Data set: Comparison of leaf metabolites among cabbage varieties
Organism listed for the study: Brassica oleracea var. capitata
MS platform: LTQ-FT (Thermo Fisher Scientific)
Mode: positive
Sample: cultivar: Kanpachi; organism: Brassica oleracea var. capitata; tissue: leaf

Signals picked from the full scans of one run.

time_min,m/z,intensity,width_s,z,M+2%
50.04,1315.740,1.5e4,11,-,-
50.04,311.995,1.2e4,41,-,-
50.08,309.997,2.9e4,9,-,-
50.08,1102.634,9.7e3,44,-,-
50.11,1183.665,3.7e4,46,1,-
50.11,236.182,3.2e4,15,-,-
50.11,1101.766,1.4e4,20,-,-
50.14,380.041,2.0e4,52,-,-
50.14,1121.640,1.6e4,51,-,-
50.14,1123.794,1.0e4,75,-,-
50.14,1102.612,8.2e3,26,-,-
50.17,1495.778,1.8e4,66,-,-
50.17,640.286,1.3e4,11,-,-
50.20,1083.622,8.5e3,15,-,-
50.23,309.997,2.8e4,9,-,-
50.23,235.165,2.0e4,11,-,-
50.23,512.416,1.9e4,13,-,-
50.23,463.131,1.7e4,17,-,-
50.23,818.413,9.8e3,26,-,-
50.23,1218.688,5.6e3,15,-,-
50.26,497.111,1.1e4,56,-,-
50.29,1124.722,4.0e4,55,-,-
50.29,986.604,2.1e4,17,1,-
50.29,1014.499,1.1e4,13,-,-
50.29,1127.690,9.0e3,9,-,-
50.32,608.268,1.2e4,32,-,-
50.32,1104.706,1.0e4,73,-,-
50.32,783.574,1.0e4,39,-,-
50.32,1139.733,8.1e3,19,-,-
50.32,519.137,6.3e3,17,-,-
50.36,235.165,1.9e4,13,-,-
50.36,1177.197,1.6e4,35,-,-
50.36,377.047,1.2e4,15,-,-
50.36,782.557,1.1e4,9,-,-
50.39,468.390,2.0e4,11,-,-
50.39,666.603,1.4e4,24,-,-
50.39,1316.743,1.3e4,43,-,-
50.39,1220.786,1.0e4,21,-,-
50.39,496.116,8.7e3,13,-,-
50.42,1341.841,2.4e4,33,-,-
50.42,780.515,1.4e4,53,-,-
50.42,726.344,1.4e4,31,-,-
50.45,1176.193,2.4e4,30,-,-
50.45,811.401,2.0e4,13,-,-
50.45,780.538,1.2e4,44,-,-
50.45,1043.655,9.5e3,17,-,-
50.45,381.029,7.8e3,17,-,-
50.45,1101.765,7.5e3,22,-,-
50.45,628.168,7.1e3,35,-,-
50.48,1083.688,4.2e4,224,-,-
50.48,732.485,1.6e4,18,-,-
50.48,541.281,1.6e4,44,-,-
50.48,376.021,1.6e4,15,-,-
50.48,1140.581,1.3e4,92,-,-
50.48,638.499,1.2e4,22,-,-
50.48,1140.616,7.4e3,13,-,-
50.48,1020.756,6.8e3,13,-,-
50.54,308.000,3.7e4,11,-,-
50.54,754.545,2.1e4,29,1,-
50.54,1118.763,1.6e4,44,-,-
50.54,1200.765,1.1e4,20,-,-
50.54,1101.634,1.0e4,13,-,-
50.54,376.051,9.6e3,9,-,-
50.57,732.593,4.4e4,20,1,-
50.57,382.029,3.7e4,39,-,-
50.57,732.501,3.3e4,13,1,-
50.57,366.272,3.2e4,15,-,-
50.57,309.997,3.0e4,28,-,-
50.57,1119.654,1.4e4,84,-,-
50.57,570.509,1.3e4,24,-,-
50.57,1102.616,8.4e3,28,-,-
50.60,1176.696,3.0e4,24,1,-
50.60,608.268,1.4e4,55,-,-
50.60,732.612,1.1e4,17,-,-
50.63,1084.691,4.0e4,153,1,-
50.63,735.571,1.1e4,30,-,-
50.63,764.493,6.8e3,17,-,-
50.66,733.582,2.1e4,13,-,-
50.66,1495.781,1.9e4,36,-,-
50.66,1083.618,6.2e3,15,-,-
50.69,1340.837,3.6e4,35,-,-
50.69,810.900,3.4e4,24,-,-
50.69,1100.714,3.4e4,210,-,-
50.69,235.186,1.4e4,44,-,-
50.69,1060.682,1.2e4,13,-,-
50.72,781.558,3.9e4,80,-,-
50.72,570.458,9.0e3,13,-,-
50.72,1140.697,8.3e3,13,-,-
50.76,308.000,3.7e4,16,-,-
50.76,377.048,1.2e4,15,-,-
50.76,1102.638,7.6e3,22,-,-
50.79,622.505,1.4e4,27,-,-
50.79,555.175,1.2e4,69,-,-
50.79,383.032,6.7e3,14,-,-
50.79,611.265,4.5e3,11,-,-
50.82,309.997,3.1e4,27,-,-
50.82,726.479,2.3e4,18,-,-
50.82,930.616,1.8e4,18,-,-
50.85,609.270,3.3e4,32,-,-
50.85,309.990,6.1e3,16,-,-
